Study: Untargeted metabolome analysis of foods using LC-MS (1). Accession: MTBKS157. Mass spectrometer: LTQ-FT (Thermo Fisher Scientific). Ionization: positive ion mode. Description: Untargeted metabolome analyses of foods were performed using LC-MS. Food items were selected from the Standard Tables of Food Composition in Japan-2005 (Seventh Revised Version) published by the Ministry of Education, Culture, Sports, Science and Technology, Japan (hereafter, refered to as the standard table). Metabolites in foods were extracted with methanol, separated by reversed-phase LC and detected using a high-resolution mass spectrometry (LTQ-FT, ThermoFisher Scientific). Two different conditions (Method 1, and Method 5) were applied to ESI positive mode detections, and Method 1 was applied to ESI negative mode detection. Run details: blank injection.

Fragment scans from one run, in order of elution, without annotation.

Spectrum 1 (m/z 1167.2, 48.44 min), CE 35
strong (>30%): 358.8 757.6

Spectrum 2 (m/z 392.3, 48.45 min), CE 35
strong (>30%): 117.2 149.1 150.0 167.1 167.9 260.5 279.4 280.1
medium (5-30%): 183.0 215.0 231.2 259.3 262.1 278.6 328.7 345.8 351.0 351.9 357.2 392.1

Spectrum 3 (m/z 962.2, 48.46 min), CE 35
strong (>30%): 415.0
medium (5-30%): 909.9

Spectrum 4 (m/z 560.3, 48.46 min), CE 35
strong (>30%): 505.9 542.4

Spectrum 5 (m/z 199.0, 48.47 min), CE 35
strong (>30%): 158.1
medium (5-30%): 58.9 71.0 80.8 97.9 107.1 111.0 114.1 117.2 121.0 123.0 129.2 135.0 143.2 156.3 157.3 161.4 163.1 171.2 181.0
weak (<5%): 85.1 95.1 108.8 111.9 139.0

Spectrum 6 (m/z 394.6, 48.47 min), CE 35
strong (>30%): 358.6 363.1 376.1 377.2 386.1
medium (5-30%): 247.6 255.1 282.3 291.1 359.5

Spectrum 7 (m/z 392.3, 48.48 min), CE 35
strong (>30%): 149.0 261.1
medium (5-30%): 131.2 139.1 142.0 150.0 167.0 264.1 279.1 279.7 342.8 357.2 368.9 374.0 375.0 382.8
weak (<5%): 168.0 193.3 211.0 219.2 249.6 324.8 331.0 348.2

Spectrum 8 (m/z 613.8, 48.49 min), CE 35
strong (>30%): 243.2 373.1 531.6 573.0 577.3 596.3

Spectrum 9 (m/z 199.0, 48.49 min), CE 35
strong (>30%): 158.0 181.1
medium (5-30%): 68.9 74.1 82.9 84.9 86.2 93.0 95.9 96.8 98.0 99.9 106.9 108.1 112.0 114.1 115.0 120.9 128.1 135.0 138.9 153.0 163.0 180.3 190.2
weak (<5%): 83.9 111.1 143.1

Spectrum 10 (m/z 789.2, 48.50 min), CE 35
strong (>30%): 208.1 304.6
medium (5-30%): 281.0

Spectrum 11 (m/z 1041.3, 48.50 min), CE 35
strong (>30%): 982.8
medium (5-30%): 706.1 1005.1

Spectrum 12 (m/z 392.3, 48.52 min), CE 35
strong (>30%): 148.9 149.9 261.7 279.9 333.0 357.2 375.0 383.3
medium (5-30%): 133.0 151.1 167.0 168.1 184.5 189.3 196.0 328.3 361.3 390.6

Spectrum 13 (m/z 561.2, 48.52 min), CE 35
strong (>30%): 232.8 309.3 387.3 489.3 543.5

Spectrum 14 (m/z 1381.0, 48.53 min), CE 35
strong (>30%): 805.9 1361.0

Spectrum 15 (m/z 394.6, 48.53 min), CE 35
strong (>30%): 336.1 376.3 377.1
medium (5-30%): 130.8 141.2 166.9 200.5 202.8 249.4 251.3 253.3 308.0 310.8 319.1 349.2 353.0 357.2 358.8
weak (<5%): 351.4

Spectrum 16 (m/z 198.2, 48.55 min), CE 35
strong (>30%): 68.9 82.9 94.8 97.0 121.1 156.7 163.4 186.1
medium (5-30%): 67.1 78.8 80.1 81.2 92.7 99.9 107.0 112.2 114.1 124.1 124.9 128.1 135.2 152.2 170.1 180.1
weak (<5%): 85.9 87.1 181.5

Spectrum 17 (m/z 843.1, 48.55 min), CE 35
strong (>30%): 842.7

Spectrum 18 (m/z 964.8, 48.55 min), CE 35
strong (>30%): 867.9 944.6 964.4
medium (5-30%): 333.9

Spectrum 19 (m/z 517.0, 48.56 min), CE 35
strong (>30%): 293.5 430.0 436.5 499.5 517.3
medium (5-30%): 458.1 493.2

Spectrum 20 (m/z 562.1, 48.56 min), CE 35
strong (>30%): 284.4 327.0 395.3 513.9 538.7

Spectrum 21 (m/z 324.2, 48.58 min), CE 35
strong (>30%): 268.2
weak (<5%): 212.1

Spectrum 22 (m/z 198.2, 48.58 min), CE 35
strong (>30%): 69.0 78.9 82.8 95.0 96.9 107.0 113.8 121.0 157.0 180.3
medium (5-30%): 67.0 71.9 81.0 93.1 97.9 105.1 109.2 110.8 112.1 124.9 128.1 139.2 142.0 154.0 156.1 163.3 170.0 178.3 181.1 185.9 198.3
weak (<5%): 84.8 155.0

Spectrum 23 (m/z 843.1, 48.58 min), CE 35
strong (>30%): 623.1 790.1 817.7
medium (5-30%): 304.9 674.5 836.2

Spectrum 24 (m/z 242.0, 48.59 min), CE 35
strong (>30%): 200.9
medium (5-30%): 159.1 206.0 224.3

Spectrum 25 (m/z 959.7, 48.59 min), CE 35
strong (>30%): 941.1
medium (5-30%): 828.5

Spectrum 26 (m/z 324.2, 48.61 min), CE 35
strong (>30%): 268.2
weak (<5%): 212.1

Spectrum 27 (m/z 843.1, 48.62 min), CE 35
strong (>30%): 762.0 810.2 814.4
medium (5-30%): 677.8 715.4 745.7

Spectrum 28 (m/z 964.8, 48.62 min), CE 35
strong (>30%): 646.0 859.9 938.8
medium (5-30%): 383.3

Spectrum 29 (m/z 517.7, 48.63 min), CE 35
strong (>30%): 401.2 429.2 443.4 488.6 496.8 499.3

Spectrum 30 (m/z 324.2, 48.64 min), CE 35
strong (>30%): 268.2
weak (<5%): 211.9

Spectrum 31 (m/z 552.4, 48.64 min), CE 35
strong (>30%): 195.7 464.3 495.7
medium (5-30%): 491.3 507.6 516.8

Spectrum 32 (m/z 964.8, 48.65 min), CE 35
strong (>30%): 948.2

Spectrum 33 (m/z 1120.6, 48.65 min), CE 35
strong (>30%): 840.0

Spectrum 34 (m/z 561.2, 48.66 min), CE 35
strong (>30%): 497.2 516.2 533.7 538.4 543.0
medium (5-30%): 433.3 514.5 561.6

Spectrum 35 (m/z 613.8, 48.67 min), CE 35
strong (>30%): 156.1 393.0 415.5 481.6 594.0 599.1 613.8
medium (5-30%): 455.5 462.4

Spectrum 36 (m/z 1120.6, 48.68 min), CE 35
strong (>30%): 878.2

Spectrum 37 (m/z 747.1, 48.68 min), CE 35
strong (>30%): 466.4 588.2 634.1 728.3 729.1

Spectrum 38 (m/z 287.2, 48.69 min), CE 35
strong (>30%): 171.3 177.6 188.9 191.3 225.0 227.2 238.1 242.4 246.0 259.4 260.2
medium (5-30%): 111.2 270.3

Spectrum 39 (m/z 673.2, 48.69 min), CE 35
strong (>30%): 343.3 551.5 589.1 627.0 635.0 655.1 656.2
medium (5-30%): 311.4 575.0 637.9 670.0

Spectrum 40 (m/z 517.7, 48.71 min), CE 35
strong (>30%): 395.4 441.4 443.5 463.8 471.0
